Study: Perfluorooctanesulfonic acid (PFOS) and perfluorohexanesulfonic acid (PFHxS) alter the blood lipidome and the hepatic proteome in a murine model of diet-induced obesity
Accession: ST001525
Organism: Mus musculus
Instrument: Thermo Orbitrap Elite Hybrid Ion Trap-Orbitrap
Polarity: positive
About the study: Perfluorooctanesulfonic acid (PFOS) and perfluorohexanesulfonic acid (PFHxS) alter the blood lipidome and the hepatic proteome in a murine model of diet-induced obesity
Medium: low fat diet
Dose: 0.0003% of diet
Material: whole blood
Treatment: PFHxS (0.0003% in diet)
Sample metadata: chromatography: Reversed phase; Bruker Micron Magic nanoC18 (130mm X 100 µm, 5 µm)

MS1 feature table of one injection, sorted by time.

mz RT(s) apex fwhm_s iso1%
658.412 2283 1.7e3 87 99
367.245 2283 1.7e3 38 -
545.114 2283 1.6e3 159 -
361.031 2283 1.1e3 46 -
711.145 2283 9.7e2 55 -
483.152 2283 8.9e2 23 -
531.117 2286 4.0e3 123 32
363.250 2286 2.0e3 46 -
744.589 2286 1.6e3 140 -
614.386 2286 1.5e3 41 -
457.045 2286 1.4e3 124 -
492.052 2287 4.7e3 76 -
552.018 2287 2.5e3 123 -
625.037 2287 2.3e3 67 -
549.073 2287 1.7e3 121 -
640.088 2287 1.5e3 78 -
918.540 2287 1.0e3 76 -
1188.306 2287 9.4e2 25 -
716.957 2287 8.9e2 9 -
726.163 2287 8.5e2 46 -
680.425 2289 2.4e3 68 59
724.451 2289 2.3e3 68 -
768.152 2289 1.8e3 144 -
549.056 2289 1.4e3 131 -
494.324 2289 1.4e3 45 -
383.026 2289 1.3e3 34 -
738.467 2289 1.1e3 11 -
768.979 2289 1.0e3 29 -
857.184 2289 8.5e2 43 -
479.298 2289 8.1e2 13 -
517.049 2289 7.5e2 10 -
563.088 2290 8.8e3 108 37
387.272 2290 1.6e3 8 -
470.087 2290 1.3e3 246 -
835.219 2290 1.2e3 80 -
748.611 2290 1.1e3 57 -
533.115 2290 8.3e2 46 -
476.313 2292 2.3e3 37 40
503.148 2292 1.5e3 17 -
746.464 2295 1.8e3 66 -
543.099 2295 1.5e3 178 -
771.339 2296 4.8e3 8 40
659.286 2296 2.1e3 46 -
480.308 2296 1.4e3 18 -
441.104 2296 1.3e3 156 -
764.596 2296 8.3e2 30 -
397.042 2297 8.2e3 36 22
637.304 2297 7.4e3 56 38
383.063 2297 1.2e3 40 -
409.115 2297 1.0e3 28 -
839.174 2297 9.5e2 59 -
727.142 2297 7.8e2 15 -
378.119 2300 4.8e3 12 -
565.086 2300 1.9e3 145 -
724.953 2300 1.8e3 58 -
360.067 2300 1.7e3 25 -
354.625 2300 1.7e3 31 -
636.399 2300 1.6e3 64 -
381.315 2300 1.4e3 25 -
372.244 2300 1.1e3 30 -
419.038 2300 1.0e3 55 -
746.966 2301 1.3e3 54 -
468.308 2301 1.1e3 16 -
370.085 2301 9.1e2 47 -
367.070 2301 6.7e2 11 -
711.282 2303 5.7e3 8 -
385.274 2303 4.3e3 13 26
581.242 2303 4.1e3 53 32
389.305 2303 1.9e3 19 -
367.085 2303 1.7e3 19 -
768.478 2303 1.5e3 41 -
631.565 2303 9.5e2 61 -
702.940 2306 1.8e3 69 -
450.298 2306 1.4e3 36 -
415.222 2306 8.8e2 16 -
454.293 2306 8.0e2 21 -
462.213 2310 6.5e3 37 26
525.179 2310 4.7e3 42 28
445.313 2310 2.8e3 28 -
361.273 2310 2.5e3 27 -
489.339 2310 1.2e3 33 -
636.902 2310 1.0e3 25 -
599.502 2310 8.7e2 78 -
603.156 2310 8.5e2 14 -
401.288 2314 5.6e3 21 -
357.260 2314 2.5e3 30 -
524.274 2314 2.3e3 68 -
496.200 2314 1.9e3 32 -
413.266 2314 1.1e3 58 -
354.800 2314 1.1e3 20 -
769.151 2314 9.6e2 42 -
723.493 2314 8.2e2 33 -
355.359 2314 7.1e2 14 -
391.152 2318 2.7e3 16 -
355.492 2318 1.2e3 19 -
557.172 2318 1.2e3 149 -
354.705 2318 1.1e3 77 -
577.103 2318 1.1e3 70 -
355.518 2318 1.0e3 58 -
581.102 2318 7.9e2 30 -
